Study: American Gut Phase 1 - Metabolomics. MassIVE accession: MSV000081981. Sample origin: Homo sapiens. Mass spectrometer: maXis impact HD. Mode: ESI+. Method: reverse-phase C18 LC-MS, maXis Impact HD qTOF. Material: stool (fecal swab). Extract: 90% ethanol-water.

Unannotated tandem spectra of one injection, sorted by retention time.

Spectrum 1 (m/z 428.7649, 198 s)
strong (>30%): 89.0601 133.0860 177.1127
medium (5-30%): 80.0544 102.0673 103.0376 124.0823 131.0703 134.0900 155.0982 199.1255 221.1412 243.1507 265.1674

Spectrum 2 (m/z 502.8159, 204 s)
strong (>30%): 89.0596 133.0859 177.1116
medium (5-30%): 87.0424 124.0812 131.0699 134.0902 155.1016 199.1253 221.1393 243.1529 265.1645 494.3046 501.2636

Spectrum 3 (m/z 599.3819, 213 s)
strong (>30%): 89.0599 133.0857 177.1126 221.1389 590.8687 591.3719 593.3460 599.3826
medium (5-30%): 243.1510 276.1558 295.6935 582.3528 591.8690 593.8546

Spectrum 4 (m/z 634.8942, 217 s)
strong (>30%): 89.0582 133.0853 177.1124 221.1408 634.8920
medium (5-30%): 87.0451 102.0674 124.0808 166.0918 175.0949 199.1247 265.1624 309.1836 631.8576

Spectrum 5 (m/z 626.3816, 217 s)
strong (>30%): 89.0609 133.0859 177.1128 623.0299
medium (5-30%): 199.1256 221.1385 243.1561 541.0140 615.3531 615.8635 619.8674 623.8695 624.0350 624.3734

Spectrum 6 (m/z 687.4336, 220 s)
strong (>30%): 89.0602 133.0873 679.4263 687.4339
medium (5-30%): 87.0410 102.0692 124.0780 146.0938 177.1130 295.6900 678.9219 679.9367 680.4195 681.4059

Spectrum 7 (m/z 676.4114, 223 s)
strong (>30%): 133.0850 201.1126 676.4146
medium (5-30%): 177.1088 183.1009 202.1229 245.1358 265.1646 289.1664 291.1690 334.1497 334.1961 465.2735 641.3904

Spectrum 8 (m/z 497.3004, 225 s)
strong (>30%): 133.0851 215.1293
medium (5-30%): 89.0590 124.0807 146.0934 155.0997 177.1119 188.1021 197.1184 221.1375 243.1508 254.1437 479.2921 497.3029

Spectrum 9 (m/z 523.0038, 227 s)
strong (>30%): 89.0589 133.0850 177.1111 520.2780
medium (5-30%): 80.0557 124.0797 155.1009 168.1130 203.1461 210.1194 221.1352 309.1917 353.2193 511.9889

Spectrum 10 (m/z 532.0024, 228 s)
strong (>30%): 89.0588 133.0859 177.1135
medium (5-30%): 87.0437 155.0991 185.1087 215.1266 221.1387 243.1554 265.1634 353.2156 525.2278 525.3019 529.3038

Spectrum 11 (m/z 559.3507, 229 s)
strong (>30%): 215.1285
medium (5-30%): 89.0588 133.0855 177.1139 216.1311 259.1564 303.1806 347.2090 523.3115 524.3130 541.3217 542.3251 559.3499
weak (<5%): 197.1172

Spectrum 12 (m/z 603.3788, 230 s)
strong (>30%): 215.1287 603.3793
medium (5-30%): 89.0592 133.0870 177.1123 216.1299 259.1543 303.1829 347.2039 567.3364 585.3483 586.3520
weak (<5%): 568.3427 587.3619
